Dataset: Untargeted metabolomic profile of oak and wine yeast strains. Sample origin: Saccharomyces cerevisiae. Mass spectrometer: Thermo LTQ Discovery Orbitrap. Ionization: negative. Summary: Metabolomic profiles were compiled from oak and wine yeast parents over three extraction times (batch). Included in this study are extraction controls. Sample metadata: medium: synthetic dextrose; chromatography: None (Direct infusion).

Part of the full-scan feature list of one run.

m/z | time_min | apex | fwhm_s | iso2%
326.532 | 0.29 | 4.4e4 | 4 | -
224.957 | 0.29 | 3.3e4 | 4 | -
254.967 | 0.29 | 3.0e4 | 3 | -
81.639 | 0.29 | 2.9e4 | 4 | -
655.425 | 0.30 | 3.7e5 | 5 | -
163.848 | 0.30 | 9.2e4 | 3 | -
163.790 | 0.30 | 4.4e4 | 6 | -
190.882 | 0.30 | 4.3e4 | 11 | -
234.872 | 0.30 | 3.4e4 | 7 | -
87.302 | 0.30 | 3.3e4 | 13 | -
154.063 | 0.30 | 2.7e4 | 3 | -
655.570 | 0.30 | 5.3e5 | 5 | -
655.698 | 0.30 | 3.0e5 | 8 | -
163.901 | 0.30 | 9.2e4 | 9 | -
163.864 | 0.30 | 6.1e4 | 5 | -
655.623 | 0.31 | 2.9e5 | 6 | -
655.588 | 0.31 | 2.6e5 | 8 | -
72.817 | 0.31 | 6.0e4 | 6 | -
173.105 | 0.32 | 9.7e4 | 15 | -
163.860 | 0.32 | 9.7e4 | 5 | -
163.834 | 0.32 | 7.1e4 | 5 | -
326.594 | 0.33 | 1.9e5 | 3 | -
163.892 | 0.33 | 9.7e4 | 5 | -
656.088 | 0.34 | 2.7e5 | 4 | -
163.902 | 0.34 | 8.3e4 | 12 | -
163.973 | 0.34 | 7.3e4 | 6 | -
164.015 | 0.34 | 7.2e4 | 3 | -
366.109 | 0.34 | 6.0e4 | 10 | -
72.881 | 0.34 | 5.2e4 | 11 | -
72.879 | 0.34 | 4.9e4 | 6 | -
72.898 | 0.34 | 4.8e4 | 3 | -
419.507 | 0.34 | 4.4e4 | 5 | -
699.728 | 0.34 | 4.0e4 | 7 | -
655.672 | 0.35 | 4.2e5 | 4 | -
655.482 | 0.35 | 2.3e5 | 3 | -
163.918 | 0.35 | 1.0e5 | 4 | -
72.907 | 0.35 | 3.3e4 | 3 | -
655.929 | 0.35 | 5.5e5 | 2 | -
656.101 | 0.35 | 1.8e5 | 3 | -
163.978 | 0.35 | 1.1e5 | 2 | -
